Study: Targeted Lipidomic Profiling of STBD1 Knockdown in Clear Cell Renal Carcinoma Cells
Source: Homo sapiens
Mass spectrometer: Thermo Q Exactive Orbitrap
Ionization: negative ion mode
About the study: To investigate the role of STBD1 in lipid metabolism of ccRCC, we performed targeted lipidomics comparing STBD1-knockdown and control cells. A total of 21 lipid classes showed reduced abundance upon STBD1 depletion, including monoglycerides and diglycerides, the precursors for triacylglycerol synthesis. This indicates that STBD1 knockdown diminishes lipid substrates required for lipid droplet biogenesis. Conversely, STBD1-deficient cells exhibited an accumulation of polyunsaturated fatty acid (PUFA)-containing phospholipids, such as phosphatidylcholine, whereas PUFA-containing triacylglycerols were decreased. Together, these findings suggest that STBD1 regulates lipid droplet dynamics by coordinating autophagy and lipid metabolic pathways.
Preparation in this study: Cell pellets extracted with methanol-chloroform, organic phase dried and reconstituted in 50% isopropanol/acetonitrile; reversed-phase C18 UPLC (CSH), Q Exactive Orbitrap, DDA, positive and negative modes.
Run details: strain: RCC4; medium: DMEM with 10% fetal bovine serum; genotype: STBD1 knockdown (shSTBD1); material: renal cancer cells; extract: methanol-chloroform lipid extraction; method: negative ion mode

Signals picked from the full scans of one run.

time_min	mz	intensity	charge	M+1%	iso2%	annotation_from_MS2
13.35	694.6362	2.5e6	1	46	10	C43H84NO5-
13.35	684.6075	1.9e6	1	47	35
13.35	711.6266	8.3e5	1	44	12
13.35	808.6140	5.9e5	1	57	17
13.35	728.5578	2.6e5	1	52	94
13.40	858.7046	4.6e6	1	56	17
13.40	848.6758	2.1e6	1	54	42
13.40	668.6205	1.3e6	1	40	11	C41H82NO5-
13.40	926.6922	1.0e6	1	56	17
13.40	658.5917	8.5e5	1	46	34
13.40	875.6949	5.8e5	1	50	16
13.40	972.6819	3.2e5	1	68	28
13.40	782.5979	3.1e5	1	62	-
13.40	994.6789	2.9e5	1	57	18
13.40	588.8984	1.9e5	-	-	-
13.40	894.6232	1.7e5	1	56	18
13.48	706.6367	2.9e5	1	50	13	C44H84NO5-
13.48	696.6080	2.5e5	-	-	-
13.54	870.7052	3.8e5	1	57	17	C50H96NO10-
13.54	697.6112	3.4e5	1	44	13
13.54	860.6750	1.8e5	1	61	44
13.57	680.6207	8.9e5	1	44	10	C42H82NO5-
13.57	670.5922	7.7e5	1	48	35
13.90	682.6365	1.8e5	1	47	-
13.90	672.6077	1.6e5	1	43	-
13.95	710.6230	6.4e5	-	-	-
13.95	737.6422	2.6e5	1	52	-
13.98	720.6521	7.3e5	1	48	13	C45H86NO5-
14.03	884.7199	7.5e5	1	62	21	C51H98NO10-
14.03	874.6911	3.0e5	1	48	38
14.03	678.6406	1.7e5	1	45	-
14.06	694.6356	1.7e7	1	47	12	C43H84NO5-
14.06	684.6068	8.8e6	1	46	33
14.06	711.6259	2.6e6	1	52	12
14.06	808.6134	1.5e6	1	59	23
14.06	828.6494	1.5e6	1	54	20	C47H92NO8P [M-H]-
14.06	728.5566	8.5e5	1	49	101
14.06	762.6232	5.1e5	1	52	-
14.06	648.6297	3.0e5	1	53	-
14.06	896.6368	3.0e5	1	65	21
14.06	964.6235	2.0e5	1	37	-
14.06	783.5238	1.8e5	1	52	33
14.06	793.5533	1.7e5	1	57	-
14.33	722.6684	1.8e5	1	47	-
14.39	696.6516	3.0e6	1	45	12	C43H86NO5-
14.39	686.6229	2.3e6	1	49	32
14.39	713.6421	9.7e5	1	45	12
14.41	810.6294	6.7e5	1	58	23
14.41	730.5728	3.6e5	1	52	96
14.52	708.6524	2.9e5	1	50	11
14.52	698.6236	2.7e5	1	46	35
14.91	856.6811	2.3e5	1	53	15	C49H95NO8P-
14.93	722.6677	6.1e5	1	50	13	C45H88NO5-
14.93	712.6389	5.3e5	1	60	38
14.93	739.6580	2.2e5	1	48	-
15.15	724.6834	2.3e5	1	50	-
15.15	714.6545	2.1e5	1	45	36
15.48	1399.9646	1.8e5	1	86	48
15.54	1425.9807	4.0e5	1	87	41
15.59	1451.9960	3.6e5	1	90	43
15.81	1449.9782	2.0e5	1	93	-
15.81	1401.9796	1.8e5	1	92	39
15.83	1427.9960	5.7e5	1	86	41
15.83	1475.9936	2.2e5	1	90	-
15.86	1454.0114	6.1e5	1	84	41
16.08	1403.9954	3.2e5	1	84	38
16.10	1456.0268	3.9e5	1	98	45
16.10	1430.0110	2.6e5	1	83	36
16.81	316.9480	5.4e5	1	6	2
16.81	248.9607	4.3e5	1	6	-
16.86	293.1761	5.4e5	1	20	2	C17H25O4-
17.13	311.2020	2.5e5	1	23	-
17.13	325.2175	1.8e5	1	27	-	C22H29O2-
20.23	492.1092	1.7e5	-	-	-
20.25	207.8364	1.9e5	-	-	-
20.28	205.8393	2.0e5	-	-	-
20.38	248.9732	1.3e7	-	-	-
20.41	231.9314	2.2e5	-	-	-
20.47	306.9194	2.5e5	-	-	-
20.47	374.9067	2.4e5	-	-	-
20.49	249.9773	6.5e5	-	-	-
20.49	578.8694	3.5e5	1	10	33
20.49	646.8569	3.3e5	1	11	32
20.49	510.8817	3.2e5	1	10	34
20.49	235.9259	3.1e5	1	8	-
20.49	714.8442	3.0e5	1	17	25
20.49	442.8943	2.9e5	1	8	29
20.52	833.7948	1.5e6	1	58	-
20.52	850.7844	5.8e5	1	54	-
20.52	947.7715	4.9e5	1	65	19
20.52	824.7701	3.0e5	-	-	-
20.52	782.8318	2.6e5	1	16	30
20.52	604.8722	2.4e5	-	-	-
20.52	740.8470	2.1e5	-	-	-
20.55	520.9105	1.4e6	1	9	4
20.55	452.9232	1.3e6	1	9	3
20.55	316.9481	1.1e6	1	8	4
20.55	248.9612	8.4e5	1	5	-
20.55	672.8598	2.3e5	-	-	-
20.55	536.8847	1.7e5	-	-	-
20.57	588.8982	1.4e6	1	9	5
20.57	656.8857	1.1e6	1	10	4
20.57	384.9356	1.0e6	1	8	3
20.57	724.8731	9.8e5	1	12	5
20.57	792.8608	8.1e5	1	15	4
20.57	860.8482	6.0e5	1	15	-
20.57	928.8360	4.3e5	1	17	-
20.57	996.8229	3.0e5	1	20	-
20.57	1064.8109	2.0e5	1	21	-
20.63	934.7912	1.8e5	1	22	12
20.65	866.8041	2.0e5	1	18	9
20.65	730.8294	1.7e5	-	-	-
20.65	594.8552	1.7e5	1	11	-
20.65	662.8429	1.7e5	1	19	-
20.65	798.8170	1.6e5	-	-	-
